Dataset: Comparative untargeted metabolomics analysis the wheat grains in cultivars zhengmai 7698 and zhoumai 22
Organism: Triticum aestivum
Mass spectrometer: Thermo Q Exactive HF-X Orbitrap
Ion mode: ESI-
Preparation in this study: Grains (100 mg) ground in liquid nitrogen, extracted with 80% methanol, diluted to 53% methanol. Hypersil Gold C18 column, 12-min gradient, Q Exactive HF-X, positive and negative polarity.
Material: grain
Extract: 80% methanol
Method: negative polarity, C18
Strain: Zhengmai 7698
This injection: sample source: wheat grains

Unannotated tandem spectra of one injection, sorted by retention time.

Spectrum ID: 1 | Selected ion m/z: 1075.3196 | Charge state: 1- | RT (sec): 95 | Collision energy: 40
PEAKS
74.8925 : 0.202
300.9763 : 1.000
301.0252 : 0.448
529.6409 : 0.221
968.3474 : 0.233

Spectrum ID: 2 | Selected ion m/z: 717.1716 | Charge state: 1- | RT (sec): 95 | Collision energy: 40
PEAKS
87.0077 : 0.876
127.0009 : 0.200
212.9571 : 0.219
213.0016 : 0.807
300.9771 : 1.000
311.0000 : 0.191
319.9066 : 0.232
710.0481 : 0.337

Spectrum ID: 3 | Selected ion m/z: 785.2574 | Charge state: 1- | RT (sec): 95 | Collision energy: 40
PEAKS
61.9641 : 0.171
87.0719 : 0.164
142.0220 : 0.166
159.0876 : 0.153
197.8629 : 0.181
264.9400 : 0.163
300.9923 : 1.000
436.8846 : 0.194
648.3957 : 0.196
709.9904 : 0.167

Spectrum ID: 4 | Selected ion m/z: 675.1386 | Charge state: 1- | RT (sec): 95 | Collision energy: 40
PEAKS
72.9923 : 0.370
115.0035 : 0.582
133.0143 : 1.000
208.1305 : 0.308
225.9177 : 0.300
300.9603 : 0.413
301.0064 : 0.694
354.8790 : 0.303
360.7574 : 0.376
503.1667 : 0.722

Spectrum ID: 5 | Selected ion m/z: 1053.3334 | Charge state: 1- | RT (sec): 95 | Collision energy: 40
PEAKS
162.9756 : 0.186
201.2080 : 0.180
218.0583 : 1.000
300.9824 : 0.351
301.1037 : 0.213

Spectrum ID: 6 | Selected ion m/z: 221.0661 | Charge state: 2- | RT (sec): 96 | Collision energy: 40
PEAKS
59.0127 : 0.531
71.0127 : 0.409
83.0129 : 0.191
85.0285 : 0.230
101.0233 : 0.540
113.0234 : 0.231
131.0358 : 0.120
161.0441 : 0.211
221.0665 : 1.000
300.9807 : 0.181

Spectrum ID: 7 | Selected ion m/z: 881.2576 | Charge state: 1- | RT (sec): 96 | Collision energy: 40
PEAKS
63.9295 : 0.123
77.8868 : 0.120
300.9645 : 0.379
301.0072 : 1.000
577.8375 : 0.159
712.4512 : 0.270
777.2543 : 0.133

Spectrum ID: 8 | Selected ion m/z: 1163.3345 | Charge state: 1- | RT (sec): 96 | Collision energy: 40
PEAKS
181.9376 : 0.163
300.9837 : 1.000
301.0372 : 0.178
341.1618 : 0.183
568.1577 : 0.197
659.1750 : 0.287

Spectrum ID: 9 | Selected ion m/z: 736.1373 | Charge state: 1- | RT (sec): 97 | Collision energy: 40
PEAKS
70.9764 : 0.179
78.0316 : 0.199
300.9682 : 0.853
301.0126 : 1.000
322.0559 : 0.220
709.2628 : 0.423
709.3824 : 0.254

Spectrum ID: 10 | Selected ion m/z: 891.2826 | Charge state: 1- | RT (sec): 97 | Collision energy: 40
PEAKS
248.9597 : 0.169
300.9956 : 1.000
460.8259 : 0.200
798.0405 : 0.222

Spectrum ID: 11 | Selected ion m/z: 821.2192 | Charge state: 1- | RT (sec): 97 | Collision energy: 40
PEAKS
115.0034 : 0.095
133.0139 : 0.180
154.9076 : 0.089
300.9824 : 1.000
373.0985 : 0.087
375.9174 : 0.088
395.3506 : 0.094
646.3972 : 0.083
694.0823 : 0.113
714.7197 : 0.280

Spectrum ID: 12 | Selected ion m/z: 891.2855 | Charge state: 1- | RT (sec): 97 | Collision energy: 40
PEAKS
185.8222 : 0.126
300.9775 : 1.000
524.6093 : 0.165
637.4176 : 0.166
669.4992 : 0.134
711.3831 : 0.401
731.7000 : 0.127

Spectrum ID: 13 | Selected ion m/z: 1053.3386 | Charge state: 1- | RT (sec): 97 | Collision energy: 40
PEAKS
300.9347 : 0.280
300.9967 : 1.000
398.4313 : 0.194
692.2594 : 0.206
711.4772 : 0.239

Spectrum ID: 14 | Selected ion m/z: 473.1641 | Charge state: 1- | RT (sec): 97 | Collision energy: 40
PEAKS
113.0357 : 0.252
114.0197 : 0.223
131.0352 : 0.220
131.0449 : 1.000
213.9359 : 0.178
213.9791 : 0.410
214.0300 : 0.111
301.0027 : 0.417
341.1109 : 0.134
473.1573 : 0.150

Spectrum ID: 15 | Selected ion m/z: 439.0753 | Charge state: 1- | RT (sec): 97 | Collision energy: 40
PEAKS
78.9579 : 0.316
96.9600 : 0.889
96.9695 : 1.000

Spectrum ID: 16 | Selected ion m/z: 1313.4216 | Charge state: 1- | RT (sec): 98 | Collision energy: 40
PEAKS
300.9677 : 0.481
301.0094 : 0.701
710.7343 : 0.243
807.8680 : 0.193
977.2721 : 0.203
1313.4126 : 1.000

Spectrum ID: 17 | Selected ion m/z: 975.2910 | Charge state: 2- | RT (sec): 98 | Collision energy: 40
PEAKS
213.4449 : 1.000
213.4712 : 0.930
219.7908 : 0.092
231.7232 : 0.095
300.9832 : 0.535
301.0197 : 0.190
443.7146 : 0.112
564.4486 : 0.120
591.5755 : 0.105
635.7289 : 0.104

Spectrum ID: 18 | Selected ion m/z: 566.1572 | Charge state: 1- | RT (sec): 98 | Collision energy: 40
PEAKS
61.9872 : 1.000
300.9961 : 0.164

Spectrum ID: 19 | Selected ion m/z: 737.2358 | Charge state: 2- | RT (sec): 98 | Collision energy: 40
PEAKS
117.3235 : 0.247
171.9450 : 0.286
221.0654 : 0.265
273.9795 : 0.308
300.9732 : 1.000
301.0157 : 0.580
427.0172 : 0.310
455.0398 : 0.254
710.1129 : 0.487
937.8844 : 0.284

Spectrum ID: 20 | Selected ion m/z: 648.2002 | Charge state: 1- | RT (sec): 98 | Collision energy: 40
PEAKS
103.9292 : 0.227
126.0203 : 0.206
144.0313 : 1.000
300.9885 : 0.841
502.8706 : 0.226

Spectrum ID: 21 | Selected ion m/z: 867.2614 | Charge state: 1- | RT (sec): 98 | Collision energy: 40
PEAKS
68.9001 : 0.146
81.0542 : 0.135
112.9997 : 0.167
126.9526 : 0.139
244.7455 : 0.150
300.9528 : 0.216
300.9951 : 1.000
417.3665 : 0.160
525.1519 : 0.182
710.4310 : 0.155

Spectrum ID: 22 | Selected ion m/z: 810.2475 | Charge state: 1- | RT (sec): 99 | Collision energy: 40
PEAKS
60.6811 : 0.106
62.6161 : 0.315
300.9773 : 1.000
301.0190 : 0.219
712.2690 : 0.328

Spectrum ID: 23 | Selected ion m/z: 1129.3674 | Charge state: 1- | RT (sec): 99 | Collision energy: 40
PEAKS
79.0971 : 0.319
151.1471 : 0.329
191.7716 : 0.272
205.9328 : 0.309
233.8788 : 0.245
300.9973 : 1.000
306.9173 : 0.327
361.2440 : 0.318
384.3711 : 0.327
771.2598 : 0.292

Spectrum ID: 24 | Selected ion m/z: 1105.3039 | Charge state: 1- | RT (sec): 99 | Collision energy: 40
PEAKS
78.3890 : 0.051
80.6962 : 0.055
81.7513 : 0.063
98.3412 : 0.062
104.9246 : 0.063
106.4918 : 0.058
211.2736 : 0.060
214.0013 : 1.000
301.0006 : 0.236

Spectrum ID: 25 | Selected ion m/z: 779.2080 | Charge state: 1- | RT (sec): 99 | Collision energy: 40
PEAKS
140.9769 : 0.100
236.2796 : 0.083
300.9601 : 0.154
301.0013 : 1.000
428.0297 : 0.080
614.0626 : 0.081
714.9554 : 0.282

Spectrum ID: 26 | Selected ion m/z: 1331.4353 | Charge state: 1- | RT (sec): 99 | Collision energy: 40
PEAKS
300.9784 : 1.000
301.0214 : 0.238
567.9077 : 0.121
712.2855 : 0.470

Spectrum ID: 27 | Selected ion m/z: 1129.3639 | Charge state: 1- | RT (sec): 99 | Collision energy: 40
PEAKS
87.9218 : 0.177
171.8117 : 0.208
300.9699 : 1.000
301.0132 : 0.854
710.4048 : 0.360
809.8409 : 0.257

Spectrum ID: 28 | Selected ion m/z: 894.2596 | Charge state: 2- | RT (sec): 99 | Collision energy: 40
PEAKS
176.8871 : 0.200
215.8981 : 1.000
215.9248 : 0.935
267.5167 : 0.200
300.9683 : 0.241
301.0011 : 0.411
372.9298 : 0.178
1092.7800 : 0.231
1265.3949 : 0.263

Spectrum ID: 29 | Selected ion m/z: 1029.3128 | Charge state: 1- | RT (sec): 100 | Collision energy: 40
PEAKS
153.0172 : 0.127
300.9878 : 1.000
496.0044 : 0.153
525.1507 : 0.295
710.7628 : 0.175
710.8854 : 0.267
734.7988 : 0.146
750.3234 : 0.153
769.1660 : 0.142

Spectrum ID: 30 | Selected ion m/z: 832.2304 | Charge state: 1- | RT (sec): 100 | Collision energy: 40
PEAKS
97.9620 : 0.128
300.9628 : 0.420
301.0064 : 1.000
328.0636 : 0.150
433.6706 : 0.142
711.3690 : 0.319

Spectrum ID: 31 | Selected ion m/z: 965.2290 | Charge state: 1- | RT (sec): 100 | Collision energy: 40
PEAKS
159.0476 : 0.234
300.9670 : 0.834
301.0114 : 1.000
311.6774 : 0.190
335.7144 : 0.177
522.7954 : 0.172
638.8398 : 0.175
713.4438 : 0.655

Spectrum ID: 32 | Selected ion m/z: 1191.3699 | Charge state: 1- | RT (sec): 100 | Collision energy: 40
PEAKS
233.8906 : 0.201
245.9129 : 0.167
300.9781 : 1.000
313.2522 : 0.163
710.7731 : 0.464
1010.3016 : 0.206

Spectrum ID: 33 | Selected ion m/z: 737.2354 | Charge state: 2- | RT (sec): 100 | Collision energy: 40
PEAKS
113.0226 : 0.170
171.9460 : 0.181
179.0550 : 0.154
272.0024 : 0.132
300.9912 : 1.000
356.2705 : 0.143
396.4317 : 0.208
557.1885 : 0.145
710.8752 : 0.219
1218.8247 : 0.175

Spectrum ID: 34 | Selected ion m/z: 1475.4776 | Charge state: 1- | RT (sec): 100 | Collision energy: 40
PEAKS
108.0612 : 0.148
300.9916 : 1.000
612.8279 : 0.201
710.8945 : 0.403
933.1606 : 0.180

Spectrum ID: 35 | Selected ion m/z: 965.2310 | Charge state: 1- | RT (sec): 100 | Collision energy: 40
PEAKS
87.0535 : 0.298
247.7292 : 0.378
258.1268 : 0.363
299.7693 : 0.381
300.9728 : 1.000
301.0129 : 0.627
363.1407 : 0.400

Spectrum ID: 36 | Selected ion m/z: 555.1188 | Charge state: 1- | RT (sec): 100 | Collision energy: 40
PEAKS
87.0077 : 0.550
127.0008 : 0.133
213.0013 : 1.000
300.9756 : 0.235

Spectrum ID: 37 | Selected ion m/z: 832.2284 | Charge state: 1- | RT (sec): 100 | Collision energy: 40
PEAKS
107.8851 : 0.127
300.9901 : 1.000
328.0610 : 0.272
332.9559 : 0.113
583.4089 : 0.130
709.4016 : 0.365
784.5391 : 0.131

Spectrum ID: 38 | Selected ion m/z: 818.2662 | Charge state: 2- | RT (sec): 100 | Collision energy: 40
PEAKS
185.4502 : 0.061
207.9088 : 0.058
213.4708 : 1.000
258.4896 : 0.062
300.9767 : 0.250
387.0894 : 0.060
442.5551 : 0.071
493.6751 : 0.064
818.2630 : 0.095
989.5681 : 0.063

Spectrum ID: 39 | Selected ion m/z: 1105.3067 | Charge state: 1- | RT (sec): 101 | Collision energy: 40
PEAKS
152.1907 : 0.086
300.9829 : 1.000
357.1524 : 0.092
417.6938 : 0.092
712.5040 : 0.158
712.6405 : 0.145
769.3361 : 0.106

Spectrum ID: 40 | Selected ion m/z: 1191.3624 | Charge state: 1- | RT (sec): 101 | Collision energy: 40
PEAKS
98.0748 : 0.142
300.9990 : 1.000
341.1824 : 0.181
618.8300 : 0.154
687.2109 : 0.264
709.8737 : 0.397
1050.7074 : 0.183

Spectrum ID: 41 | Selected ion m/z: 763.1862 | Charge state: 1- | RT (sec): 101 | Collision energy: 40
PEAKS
78.9581 : 0.357
96.9591 : 1.000
96.9685 : 0.516
139.1524 : 0.072
300.9999 : 0.671
326.3539 : 0.071
529.7980 : 0.074
574.4755 : 0.083
710.9062 : 0.110
749.3255 : 0.086

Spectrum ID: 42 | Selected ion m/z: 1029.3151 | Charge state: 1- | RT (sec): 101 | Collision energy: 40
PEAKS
150.0723 : 0.232
154.0345 : 0.228
300.9639 : 0.796
301.0143 : 1.000
525.1514 : 0.918
560.7921 : 0.262
710.8011 : 0.347
711.0024 : 0.292

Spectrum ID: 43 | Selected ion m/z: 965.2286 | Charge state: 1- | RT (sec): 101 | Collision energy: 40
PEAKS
119.0199 : 0.098
300.9870 : 1.000
451.3787 : 0.101
599.8311 : 0.104
711.9688 : 0.336

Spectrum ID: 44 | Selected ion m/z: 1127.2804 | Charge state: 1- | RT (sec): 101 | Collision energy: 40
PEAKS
84.8671 : 0.173
90.9193 : 0.210
201.0786 : 0.163
300.9824 : 1.000
479.3932 : 0.197
677.5232 : 0.274
711.2022 : 0.396

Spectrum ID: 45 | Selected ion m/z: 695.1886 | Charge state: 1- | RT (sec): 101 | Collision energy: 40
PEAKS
300.9754 : 1.000
301.0171 : 0.361
451.5340 : 0.125
525.8939 : 0.145

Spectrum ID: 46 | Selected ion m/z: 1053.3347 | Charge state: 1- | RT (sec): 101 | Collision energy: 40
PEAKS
110.9942 : 0.193
144.9123 : 0.194
222.9275 : 0.191
300.9338 : 0.278
300.9933 : 1.000
301.0532 : 0.288
504.6786 : 0.225
759.7537 : 0.216
807.1770 : 0.212
810.9888 : 0.213

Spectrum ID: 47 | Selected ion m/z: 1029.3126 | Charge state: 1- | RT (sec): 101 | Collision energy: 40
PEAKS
186.0403 : 0.101
216.1653 : 1.000
243.0511 : 0.145
300.9913 : 0.371
525.1443 : 0.157
671.7725 : 0.119
680.7264 : 0.120

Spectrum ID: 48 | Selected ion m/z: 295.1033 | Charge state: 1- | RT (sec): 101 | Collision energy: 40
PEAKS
59.0127 : 0.396
71.0094 : 0.043
71.0132 : 0.183
85.0293 : 0.041
89.0233 : 0.208
101.0242 : 0.146
113.0243 : 0.096
115.0032 : 0.059
119.0348 : 0.114
295.1035 : 1.000

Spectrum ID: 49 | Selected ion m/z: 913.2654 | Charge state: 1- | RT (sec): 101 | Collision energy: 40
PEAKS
70.9316 : 0.236
94.9728 : 0.220
151.0281 : 0.251
300.9702 : 1.000
301.0178 : 0.614
313.0664 : 0.284
332.2328 : 0.282
338.8731 : 0.273
580.3768 : 0.276

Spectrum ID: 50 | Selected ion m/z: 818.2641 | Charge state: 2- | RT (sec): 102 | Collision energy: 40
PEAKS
213.7148 : 0.169
213.7506 : 0.428
213.7718 : 1.000
213.7926 : 0.860
213.8170 : 0.195
213.8734 : 0.157
300.9653 : 0.272
301.0098 : 0.534
525.7417 : 0.182
818.2565 : 0.201

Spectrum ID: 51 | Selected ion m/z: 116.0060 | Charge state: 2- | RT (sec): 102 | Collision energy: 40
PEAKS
60.3406 : 0.389
71.4478 : 0.339
109.0454 : 0.335
124.0345 : 0.307
136.0956 : 0.359
167.5001 : 0.370
220.3668 : 1.000
220.3922 : 0.494
222.2715 : 0.329

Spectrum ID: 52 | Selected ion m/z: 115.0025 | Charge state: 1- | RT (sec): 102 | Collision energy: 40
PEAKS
54.6247 : 0.090
56.0908 : 0.083
62.4639 : 0.203
71.0127 : 1.000
115.0031 : 0.188

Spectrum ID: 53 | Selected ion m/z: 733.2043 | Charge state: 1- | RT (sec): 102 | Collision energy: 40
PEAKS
97.0803 : 0.428
108.0310 : 0.359
133.9465 : 0.341
300.9971 : 1.000
340.1035 : 0.465
352.2316 : 0.423
458.2633 : 0.352

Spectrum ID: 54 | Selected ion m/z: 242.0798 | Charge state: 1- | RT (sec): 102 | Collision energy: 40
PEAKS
73.0525 : 0.050
78.9579 : 0.965
103.9198 : 0.067
152.9965 : 0.152
168.0424 : 0.428
213.7707 : 0.446
213.7917 : 0.321
213.8194 : 0.072
213.8486 : 0.072
242.0799 : 1.000

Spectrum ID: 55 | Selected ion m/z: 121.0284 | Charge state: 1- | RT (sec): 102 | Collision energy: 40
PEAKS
62.4917 : 0.103
62.4948 : 0.092
99.6750 : 0.054
102.0376 : 0.054
112.2699 : 0.061
121.0285 : 1.000

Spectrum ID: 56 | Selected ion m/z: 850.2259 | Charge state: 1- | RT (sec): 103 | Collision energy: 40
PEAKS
213.2339 : 0.230
300.9435 : 0.313
301.0016 : 1.000
372.8899 : 0.226
451.0087 : 0.208

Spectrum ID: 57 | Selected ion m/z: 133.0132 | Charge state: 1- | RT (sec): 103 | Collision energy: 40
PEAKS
62.3956 : 1.000
63.8938 : 0.526
84.9929 : 0.756
96.9959 : 0.560
106.6611 : 0.552
120.4380 : 0.612

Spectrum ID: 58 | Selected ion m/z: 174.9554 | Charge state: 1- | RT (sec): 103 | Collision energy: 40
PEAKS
72.9920 : 0.047
118.9652 : 0.358
146.9603 : 1.000
174.9556 : 0.146

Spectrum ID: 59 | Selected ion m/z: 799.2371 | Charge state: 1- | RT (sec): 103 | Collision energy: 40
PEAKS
115.0036 : 0.192
133.0148 : 0.173
213.7999 : 1.000
213.8265 : 0.938
265.8226 : 0.109
300.9717 : 0.248
301.0119 : 0.234
376.7165 : 0.118
490.1713 : 0.151
552.3067 : 0.147

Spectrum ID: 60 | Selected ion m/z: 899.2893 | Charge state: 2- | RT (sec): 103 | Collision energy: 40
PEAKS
221.5640 : 0.279
221.5867 : 0.635
221.6087 : 0.382
248.5978 : 0.287
300.9404 : 0.296
301.0016 : 1.000
365.7261 : 0.267
403.5148 : 0.273
899.2897 : 0.304
1339.1743 : 0.288

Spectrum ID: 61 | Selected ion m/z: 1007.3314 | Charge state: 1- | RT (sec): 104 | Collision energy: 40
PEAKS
111.9573 : 0.061
116.9643 : 0.065
213.9625 : 1.000
300.9870 : 0.301
301.0215 : 0.071
413.2395 : 0.066
503.1661 : 0.129
523.0031 : 0.063
753.0422 : 0.075

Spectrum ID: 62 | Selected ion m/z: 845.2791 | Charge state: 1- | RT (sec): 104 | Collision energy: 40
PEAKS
274.9995 : 0.130
300.9903 : 1.000
352.4310 : 0.127
710.1721 : 0.347

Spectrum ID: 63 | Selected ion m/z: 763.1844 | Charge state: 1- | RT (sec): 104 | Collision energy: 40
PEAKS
96.9599 : 1.000
96.9696 : 0.340
300.9922 : 0.814
422.0840 : 0.219

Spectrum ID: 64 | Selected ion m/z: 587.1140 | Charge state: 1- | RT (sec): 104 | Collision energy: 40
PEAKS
210.9936 : 0.613
259.0154 : 0.569
277.0278 : 0.521
301.0082 : 0.606
305.0230 : 0.927
319.0369 : 0.722
335.0320 : 0.375
421.0671 : 0.652
503.1676 : 1.000
541.1162 : 0.702

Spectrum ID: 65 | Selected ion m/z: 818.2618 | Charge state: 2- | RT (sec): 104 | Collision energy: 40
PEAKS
182.3409 : 0.260
215.9617 : 0.273
221.5802 : 0.435
221.6006 : 0.551
300.9872 : 1.000
308.1555 : 0.317
409.6669 : 0.316
583.8909 : 0.271
818.2599 : 0.483
1603.1334 : 0.345

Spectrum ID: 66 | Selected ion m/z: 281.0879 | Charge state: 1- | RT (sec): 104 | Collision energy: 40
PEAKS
57.0334 : 0.046
59.0127 : 0.083
71.0127 : 0.271
85.0284 : 0.330
87.0077 : 0.122
95.0128 : 0.040
113.0234 : 0.556
129.0184 : 0.036
205.0714 : 0.072
281.0879 : 1.000

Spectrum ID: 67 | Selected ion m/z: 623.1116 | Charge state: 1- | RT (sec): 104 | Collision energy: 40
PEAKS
89.0240 : 0.641
96.9599 : 1.000
98.0487 : 0.407
108.9250 : 0.405
123.0272 : 0.312
159.1474 : 0.396
162.0558 : 0.322
237.9996 : 0.376
301.0093 : 0.696
398.6616 : 0.334

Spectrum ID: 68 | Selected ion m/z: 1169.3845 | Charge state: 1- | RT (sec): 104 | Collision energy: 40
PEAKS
118.9460 : 0.170
231.9167 : 0.213
300.9888 : 1.000
341.3372 : 0.201
423.7000 : 0.179
440.7171 : 0.184
605.6984 : 0.205
626.1712 : 0.240
791.6060 : 0.247

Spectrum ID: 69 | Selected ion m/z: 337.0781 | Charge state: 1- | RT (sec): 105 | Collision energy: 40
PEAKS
73.9754 : 0.077
96.9597 : 0.085
101.1201 : 0.095
113.9963 : 0.096
174.0183 : 0.144
277.0599 : 0.113
301.0039 : 0.106
337.0775 : 1.000

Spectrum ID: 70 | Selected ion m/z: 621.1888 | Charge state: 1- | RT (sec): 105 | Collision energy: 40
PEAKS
117.0191 : 0.330
188.7780 : 0.254
271.2523 : 0.204
300.9778 : 1.000
311.0599 : 0.194
311.3494 : 0.206

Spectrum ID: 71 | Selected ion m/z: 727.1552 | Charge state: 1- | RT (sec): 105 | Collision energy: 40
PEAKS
66.0510 : 0.333
172.8370 : 0.382
182.8726 : 0.337
300.9972 : 1.000
459.9955 : 0.329
509.9949 : 0.361

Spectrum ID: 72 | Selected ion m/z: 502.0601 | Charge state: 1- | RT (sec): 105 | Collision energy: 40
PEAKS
78.9587 : 0.522
109.0913 : 0.169
115.0033 : 0.226
126.1322 : 0.184
133.0136 : 1.000
300.9925 : 0.638
346.0604 : 0.196

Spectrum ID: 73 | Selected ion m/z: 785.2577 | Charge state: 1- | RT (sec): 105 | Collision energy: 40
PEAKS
94.8751 : 0.081
196.2016 : 0.064
214.2512 : 1.000
222.2447 : 0.073
256.7663 : 0.064
300.9925 : 0.277

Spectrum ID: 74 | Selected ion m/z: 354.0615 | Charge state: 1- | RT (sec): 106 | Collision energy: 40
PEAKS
80.9639 : 0.372
128.0356 : 0.084
143.0470 : 0.295
179.0473 : 0.080
210.0880 : 0.079
225.0199 : 0.157
300.9767 : 0.333
301.0178 : 0.098
336.0554 : 0.165
354.0609 : 1.000

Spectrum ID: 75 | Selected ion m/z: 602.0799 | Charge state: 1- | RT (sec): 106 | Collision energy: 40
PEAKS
78.9585 : 0.186
96.9590 : 1.000
96.9685 : 0.451
110.0010 : 0.060
170.1340 : 0.061
214.1813 : 0.239
214.2075 : 0.667
300.9867 : 0.231
366.8310 : 0.067
499.7945 : 0.059

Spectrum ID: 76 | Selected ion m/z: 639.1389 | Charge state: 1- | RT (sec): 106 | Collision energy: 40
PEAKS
51.1916 : 0.367
88.9410 : 0.379
131.5804 : 0.347
137.4686 : 0.335
145.2385 : 0.343
193.5036 : 0.382
221.5883 : 0.831
221.6093 : 0.576
300.9944 : 1.000
509.2913 : 0.435

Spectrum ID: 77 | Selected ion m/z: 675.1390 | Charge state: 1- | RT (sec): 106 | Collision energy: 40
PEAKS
104.9834 : 0.255
143.9366 : 0.285
183.2131 : 0.275
218.0579 : 0.830
218.0847 : 1.000
265.1897 : 0.246
273.1686 : 0.263
300.9755 : 0.441
396.4269 : 0.275
627.1099 : 0.298

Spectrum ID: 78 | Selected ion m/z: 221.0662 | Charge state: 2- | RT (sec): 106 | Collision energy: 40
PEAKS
59.0130 : 0.578
71.0131 : 0.469
92.9953 : 0.544
101.0241 : 0.423
113.0022 : 0.308
113.0243 : 0.401
192.9303 : 0.398
221.0662 : 1.000
300.9671 : 0.397
301.0095 : 0.550

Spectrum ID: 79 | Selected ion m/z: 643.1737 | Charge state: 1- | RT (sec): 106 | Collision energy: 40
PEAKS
67.0174 : 0.310
70.9829 : 0.341
87.9058 : 0.333
113.0736 : 0.364
150.1340 : 0.342
200.8394 : 0.314
282.6881 : 0.342
300.9694 : 1.000
301.0115 : 0.890

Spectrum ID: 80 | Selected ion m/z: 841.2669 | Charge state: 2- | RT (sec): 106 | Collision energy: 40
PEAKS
125.8667 : 0.138
228.2935 : 0.150
300.9626 : 0.354
301.0061 : 1.000
622.6606 : 0.152
711.1666 : 0.297

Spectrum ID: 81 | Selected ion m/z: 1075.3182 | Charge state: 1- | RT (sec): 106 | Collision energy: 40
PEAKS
186.2064 : 0.158
300.9748 : 1.000
301.0168 : 0.392
337.1528 : 0.168
403.4619 : 0.162
710.3615 : 0.334
710.4822 : 0.228
757.1367 : 0.192
971.1425 : 0.173

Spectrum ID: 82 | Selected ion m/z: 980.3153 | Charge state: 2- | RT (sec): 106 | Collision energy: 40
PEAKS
154.7784 : 0.218
221.5965 : 0.497
221.6182 : 0.229
231.7283 : 0.253
300.9322 : 0.339
300.9917 : 1.000
432.6994 : 0.198
436.0945 : 0.208
691.9151 : 0.246
710.4384 : 0.253

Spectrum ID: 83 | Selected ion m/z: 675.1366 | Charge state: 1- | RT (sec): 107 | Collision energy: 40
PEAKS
51.9661 : 0.249
99.0500 : 0.258
159.0115 : 0.244
203.9367 : 0.273
300.9754 : 1.000
301.0174 : 0.579
650.4641 : 0.261

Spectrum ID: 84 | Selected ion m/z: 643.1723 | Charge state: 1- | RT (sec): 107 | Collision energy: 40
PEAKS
202.0529 : 0.289
216.2582 : 0.602
300.9686 : 0.380
301.0034 : 1.000
582.9996 : 0.303

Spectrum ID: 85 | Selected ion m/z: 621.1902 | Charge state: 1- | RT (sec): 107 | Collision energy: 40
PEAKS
117.0196 : 0.444
236.9073 : 0.158
300.9818 : 1.000
342.3275 : 0.170
573.9027 : 0.177

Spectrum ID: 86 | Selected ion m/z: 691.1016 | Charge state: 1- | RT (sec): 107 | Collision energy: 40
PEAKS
66.0412 : 0.143
105.9496 : 0.164
133.0144 : 0.200
300.9887 : 1.000
351.0825 : 0.174
416.9695 : 0.180
574.2723 : 0.161
593.3307 : 0.172

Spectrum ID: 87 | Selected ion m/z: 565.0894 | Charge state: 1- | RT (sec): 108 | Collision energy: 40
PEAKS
138.9524 : 0.411
171.1007 : 0.271
300.9881 : 1.000
304.0504 : 0.271
382.8885 : 0.333
385.0293 : 0.566
502.5301 : 0.312

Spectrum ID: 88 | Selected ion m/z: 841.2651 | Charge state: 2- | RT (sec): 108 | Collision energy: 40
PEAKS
130.2248 : 0.128
158.9460 : 0.168
223.2888 : 0.177
300.1430 : 0.145
300.9822 : 1.000
430.2379 : 0.144
656.8683 : 0.174
710.2223 : 0.293
917.1191 : 0.162

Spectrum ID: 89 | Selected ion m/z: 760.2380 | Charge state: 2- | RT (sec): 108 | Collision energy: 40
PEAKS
132.5949 : 0.143
214.7863 : 0.166
233.2505 : 0.151
300.9931 : 1.000
710.4818 : 0.290
710.5972 : 0.213

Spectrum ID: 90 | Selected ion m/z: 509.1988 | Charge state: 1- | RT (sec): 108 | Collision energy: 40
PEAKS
92.8991 : 0.095
111.8694 : 0.094
135.0063 : 0.083
165.8478 : 0.089
220.2216 : 0.100
300.9941 : 1.000
360.2032 : 0.098
445.1891 : 0.238

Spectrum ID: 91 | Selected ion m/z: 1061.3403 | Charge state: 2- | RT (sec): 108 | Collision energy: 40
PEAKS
221.5896 : 0.412
221.6110 : 0.424
229.6572 : 0.255
238.3434 : 0.205
300.9326 : 0.367
300.9953 : 1.000
301.0582 : 0.242
1014.3740 : 0.287

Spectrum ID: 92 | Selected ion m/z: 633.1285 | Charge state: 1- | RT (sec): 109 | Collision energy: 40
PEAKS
300.9711 : 0.979
301.0113 : 1.000
366.1827 : 0.651
551.6389 : 0.558

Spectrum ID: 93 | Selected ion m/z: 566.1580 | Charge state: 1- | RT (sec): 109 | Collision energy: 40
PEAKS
58.9203 : 0.094
61.9873 : 0.898
75.9141 : 0.115
128.0950 : 0.104
214.8400 : 1.000
214.8655 : 0.198
301.0085 : 0.171
326.2096 : 0.095
332.8435 : 0.100
360.2541 : 0.096

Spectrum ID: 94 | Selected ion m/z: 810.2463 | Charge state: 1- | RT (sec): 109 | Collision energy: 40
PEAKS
84.1205 : 0.321
188.1121 : 0.250
233.8910 : 0.271
259.0898 : 0.306
263.0795 : 0.245
300.2779 : 0.274
300.9988 : 1.000
340.3607 : 0.308
533.4316 : 0.309
634.2571 : 0.311

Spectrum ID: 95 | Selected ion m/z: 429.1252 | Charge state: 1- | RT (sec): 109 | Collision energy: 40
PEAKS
75.0080 : 0.158
88.9452 : 0.099
113.0246 : 0.203
113.9917 : 0.108
166.9851 : 0.105
223.7973 : 0.126
300.9768 : 1.000
301.0195 : 0.326
429.1247 : 0.861

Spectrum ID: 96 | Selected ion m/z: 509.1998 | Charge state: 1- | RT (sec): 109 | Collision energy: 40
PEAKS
59.0127 : 0.111
90.0694 : 0.115
298.0768 : 0.148
300.9883 : 1.000
348.9055 : 0.145
445.1910 : 0.385

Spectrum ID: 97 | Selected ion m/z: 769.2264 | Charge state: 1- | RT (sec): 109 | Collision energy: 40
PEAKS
88.0248 : 0.447
158.9945 : 0.419
159.0672 : 0.491
300.9995 : 1.000
348.1684 : 0.457
725.4752 : 0.510

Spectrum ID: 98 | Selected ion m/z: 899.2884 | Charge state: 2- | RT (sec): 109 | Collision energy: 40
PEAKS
125.5369 : 0.109
200.1508 : 0.113
214.9645 : 0.398
214.9903 : 1.000
228.8477 : 0.117
276.0167 : 0.110
300.9771 : 0.241
650.9199 : 0.115
728.2045 : 0.107
741.5503 : 0.133

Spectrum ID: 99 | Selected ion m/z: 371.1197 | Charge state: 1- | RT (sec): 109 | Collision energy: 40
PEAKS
59.0129 : 0.355
71.0131 : 0.278
89.0238 : 0.303
93.0330 : 0.272
101.0240 : 0.398
238.7437 : 0.291
300.9769 : 0.553
301.0140 : 0.583
325.1189 : 1.000
371.1224 : 0.702

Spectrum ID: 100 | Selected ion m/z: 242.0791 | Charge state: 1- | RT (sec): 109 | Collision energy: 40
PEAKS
78.9579 : 1.000
96.9597 : 0.101
98.0977 : 0.102
103.9200 : 0.322
127.0525 : 0.101
152.9963 : 0.192
168.0445 : 0.399
183.8785 : 0.103
242.0796 : 0.779
